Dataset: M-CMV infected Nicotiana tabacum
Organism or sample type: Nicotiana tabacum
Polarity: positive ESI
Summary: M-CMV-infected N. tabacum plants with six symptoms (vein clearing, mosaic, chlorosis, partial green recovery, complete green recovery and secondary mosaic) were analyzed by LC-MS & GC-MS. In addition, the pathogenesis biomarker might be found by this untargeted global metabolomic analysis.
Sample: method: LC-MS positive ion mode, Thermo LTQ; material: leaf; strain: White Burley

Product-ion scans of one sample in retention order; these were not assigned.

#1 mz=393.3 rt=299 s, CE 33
361.3,100 362.3,17

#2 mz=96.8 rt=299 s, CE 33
95.9,100 97.0,38

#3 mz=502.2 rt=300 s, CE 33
305.1,100 287.3,45 269.2,23 449.2,16 467.3,13
213.2,4 229.2,4 259.3,4 431.5,4

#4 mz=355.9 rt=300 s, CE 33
197.2,100 338.2,68 337.4,32 321.3,23 196.5,23
195.1,17 303.1,17 339.3,12 336.5,11 295.4,10

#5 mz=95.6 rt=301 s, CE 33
95.9,100 94.9,55

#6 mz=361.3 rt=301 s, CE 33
219.1,100 343.3,68 344.3,15 220.1,11 315.3,3

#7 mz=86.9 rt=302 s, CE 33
86.9,100 69.0,1

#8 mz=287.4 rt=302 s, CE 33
269.2,100 268.5,25 259.3,17 187.1,17 229.3,16
219.0,15 213.2,13 199.2,12 203.2,10 227.2,10

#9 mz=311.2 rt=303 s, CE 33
293.2,100 255.2,48 237.2,32

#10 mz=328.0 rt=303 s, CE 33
293.2,100 275.2,26

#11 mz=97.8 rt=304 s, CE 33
98.0,100 68.9,4 55.0,3 94.9,1

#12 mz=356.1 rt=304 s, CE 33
197.1,100 338.2,45 337.4,30 303.1,28 194.9,26
321.3,16 257.3,9 323.4,8 161.0,5 285.1,4

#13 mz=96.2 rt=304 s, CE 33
95.9,100 95.0,24

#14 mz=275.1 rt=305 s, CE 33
257.2,100 239.1,35 173.0,20 213.2,19 119.1,16
123.0,11 133.1,10 199.1,10 187.2,10 183.1,9

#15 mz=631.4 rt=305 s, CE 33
469.3,100 470.4,21 381.2,4

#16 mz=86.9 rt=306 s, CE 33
86.9,100 68.9,1

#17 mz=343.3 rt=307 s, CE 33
325.2,100 326.4,21 189.1,19 307.3,14 311.2,8
220.1,6 221.3,6 245.2,6 313.3,5 296.5,5

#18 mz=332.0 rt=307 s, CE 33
314.9,100 149.0,16 314.2,8

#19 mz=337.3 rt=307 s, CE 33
277.3,100 319.3,50 305.2,26 286.7,14 291.3,11
301.3,10 306.4,10 158.9,7 320.4,7 163.1,6

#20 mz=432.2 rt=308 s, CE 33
415.3,100

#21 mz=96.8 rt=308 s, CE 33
95.8,100 96.9,35

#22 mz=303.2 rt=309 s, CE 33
285.2,100 267.3,18 227.3,14 257.3,13 163.1,10
245.2,9 243.3,8 161.0,6 181.1,6 175.1,5

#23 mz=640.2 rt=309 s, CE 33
443.0,100 442.4,18 355.1,12 253.0,9 340.9,8
478.2,5 354.5,3

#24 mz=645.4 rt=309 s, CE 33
483.3,100 484.4,21 381.4,3

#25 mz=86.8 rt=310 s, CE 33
86.8,100 69.0,1 58.0,1

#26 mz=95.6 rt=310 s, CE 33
96.0,100 94.9,25

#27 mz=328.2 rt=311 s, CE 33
275.2,100 293.2,38 172.8,24 155.1,19 239.1,16
257.3,16 235.2,9 171.0,7 310.3,7 311.4,3

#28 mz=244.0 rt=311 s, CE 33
191.0,100 226.0,22 153.0,15 208.0,12 225.3,10
209.1,6 227.2,4 151.2,3

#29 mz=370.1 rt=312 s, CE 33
303.3,100 197.0,57 302.6,17 338.2,11 321.1,10
285.2,8 161.0,8 195.0,7 337.5,5 334.5,3

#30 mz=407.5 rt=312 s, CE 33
375.4,100 376.4,20
